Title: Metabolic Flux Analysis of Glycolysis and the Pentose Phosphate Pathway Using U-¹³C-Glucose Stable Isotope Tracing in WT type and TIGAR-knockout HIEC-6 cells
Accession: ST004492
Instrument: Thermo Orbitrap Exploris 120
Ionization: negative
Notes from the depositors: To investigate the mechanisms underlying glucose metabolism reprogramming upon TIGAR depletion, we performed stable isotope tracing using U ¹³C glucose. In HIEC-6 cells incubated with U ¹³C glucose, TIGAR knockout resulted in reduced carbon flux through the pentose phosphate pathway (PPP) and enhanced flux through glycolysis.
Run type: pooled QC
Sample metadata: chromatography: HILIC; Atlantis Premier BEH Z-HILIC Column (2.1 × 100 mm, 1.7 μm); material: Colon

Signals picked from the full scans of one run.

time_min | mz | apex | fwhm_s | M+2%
3.42 | 490.489 | 3.7e4 | 9 | -
3.42 | 426.987 | 3.7e4 | 9 | -
3.42 | 943.345 | 3.7e4 | 9 | -
3.42 | 605.662 | 3.7e4 | 7 | -
3.42 | 927.010 | 3.7e4 | 9 | -
3.42 | 876.004 | 3.6e4 | 9 | -
3.42 | 925.013 | 3.5e4 | 9 | -
3.42 | 870.678 | 3.2e4 | 9 | -
3.42 | 427.653 | 3.1e4 | 8 | -
3.42 | 640.332 | 3.1e4 | 9 | -
3.42 | 407.988 | 3.0e4 | 9 | -
3.42 | 1014.016 | 2.8e4 | 9 | -
3.42 | 820.337 | 2.7e4 | 8 | -
3.42 | 623.330 | 2.6e4 | 8 | -
3.42 | 428.985 | 2.4e4 | 8 | -
3.42 | 435.489 | 2.3e4 | 9 | -
3.42 | 908.008 | 2.2e4 | 9 | -
3.42 | 1049.019 | 2.2e4 | 5 | -
3.42 | 865.504 | 2.2e4 | 4 | -
3.43 | 696.663 | 9.6e4 | 9 | -
3.43 | 692.669 | 7.9e4 | 9 | -
3.43 | 980.678 | 5.2e4 | 9 | -
3.43 | 658.665 | 4.0e4 | 8 | -
3.43 | 659.331 | 3.9e4 | 9 | -
3.43 | 944.677 | 3.9e4 | 9 | -
3.43 | 942.513 | 3.8e4 | 8 | -
3.43 | 768.000 | 3.5e4 | 7 | -
3.43 | 802.670 | 3.5e4 | 9 | -
3.43 | 800.672 | 3.4e4 | 9 | -
3.43 | 931.759 | 3.0e4 | 9 | 68
3.43 | 1015.347 | 3.0e4 | 9 | -
3.43 | 983.340 | 2.5e4 | 9 | -
3.43 | 924.346 | 2.2e4 | 9 | -
3.43 | 821.003 | 2.1e4 | 6 | -
3.43 | 513.995 | 2.1e4 | 9 | -
3.44 | 840.002 | 1.2e5 | 9 | -
3.44 | 838.504 | 7.7e4 | 9 | -
3.44 | 785.001 | 6.1e4 | 9 | -
3.44 | 874.671 | 5.8e4 | 9 | -
3.44 | 731.999 | 5.0e4 | 9 | -
3.44 | 551.993 | 4.7e4 | 9 | -
3.44 | 840.668 | 4.7e4 | 9 | -
3.44 | 945.508 | 4.6e4 | 9 | -
3.44 | 835.009 | 4.5e4 | 9 | -
3.44 | 784.336 | 4.4e4 | 9 | -
3.44 | 730.667 | 4.4e4 | 8 | -
3.44 | 841.998 | 4.2e4 | 9 | -
3.44 | 676.333 | 3.6e4 | 9 | -
3.44 | 623.995 | 3.5e4 | 8 | -
3.44 | 659.997 | 3.2e4 | 9 | -
3.44 | 768.665 | 3.2e4 | 8 | -
3.44 | 589.326 | 2.3e4 | 8 | -
3.44 | 864.007 | 2.2e4 | 4 | -
3.44 | 836.751 | 2.2e4 | 9 | -
3.44 | 804.001 | 2.1e4 | 9 | -
3.44 | 770.253 | 2.1e4 | 7 | -
3.45 | 838.671 | 1.2e5 | 9 | -
3.45 | 462.989 | 6.7e4 | 9 | -
3.45 | 517.989 | 5.1e4 | 9 | -
3.45 | 500.321 | 4.5e4 | 9 | -
3.45 | 551.328 | 4.4e4 | 8 | -
3.45 | 851.255 | 2.9e4 | 9 | -
3.45 | 500.987 | 2.9e4 | 8 | -
3.45 | 445.987 | 2.6e4 | 9 | -
3.45 | 850.257 | 2.5e4 | 8 | -
3.45 | 917.010 | 2.5e4 | 7 | -
3.45 | 819.005 | 2.4e4 | 8 | -
3.45 | 877.757 | 2.4e4 | 9 | -
3.45 | 621.998 | 2.4e4 | 8 | -
3.45 | 659.056 | 2.3e4 | 10 | -
3.45 | 879.254 | 2.3e4 | 6 | -
3.45 | 479.991 | 2.2e4 | 9 | -
3.46 | 694.666 | 1.4e5 | 9 | -
3.46 | 982.010 | 4.1e4 | 9 | -
3.46 | 837.671 | 4.1e4 | 9 | -
3.46 | 841.333 | 3.7e4 | 9 | -
3.46 | 1017.345 | 3.4e4 | 9 | -
3.46 | 516.658 | 3.2e4 | 9 | -
3.46 | 1033.681 | 2.7e4 | 7 | 80
3.46 | 410.984 | 2.4e4 | 9 | -
3.46 | 622.664 | 2.2e4 | 8 | -
3.47 | 943.013 | 6.2e4 | 9 | -
3.47 | 839.502 | 5.8e4 | 9 | -
3.47 | 838.334 | 3.8e4 | 9 | -
3.47 | 785.668 | 3.7e4 | 8 | -
3.47 | 931.260 | 3.4e4 | 9 | -
3.47 | 692.003 | 3.1e4 | 9 | -
3.47 | 945.342 | 3.0e4 | 9 | -
3.47 | 836.339 | 2.8e4 | 9 | -
3.47 | 929.762 | 2.6e4 | 9 | -
3.47 | 874.006 | 7.1e4 | 9 | -
3.47 | 944.510 | 4.6e4 | 9 | -
3.47 | 552.659 | 4.4e4 | 8 | -
3.47 | 766.003 | 4.2e4 | 9 | -
3.47 | 1016.013 | 3.4e4 | 8 | -
3.47 | 982.675 | 3.3e4 | 9 | -
3.47 | 929.007 | 2.9e4 | 9 | 71
3.47 | 944.260 | 2.7e4 | 9 | -
3.47 | 728.670 | 2.7e4 | 8 | -
3.47 | 873.004 | 2.7e4 | 9 | -
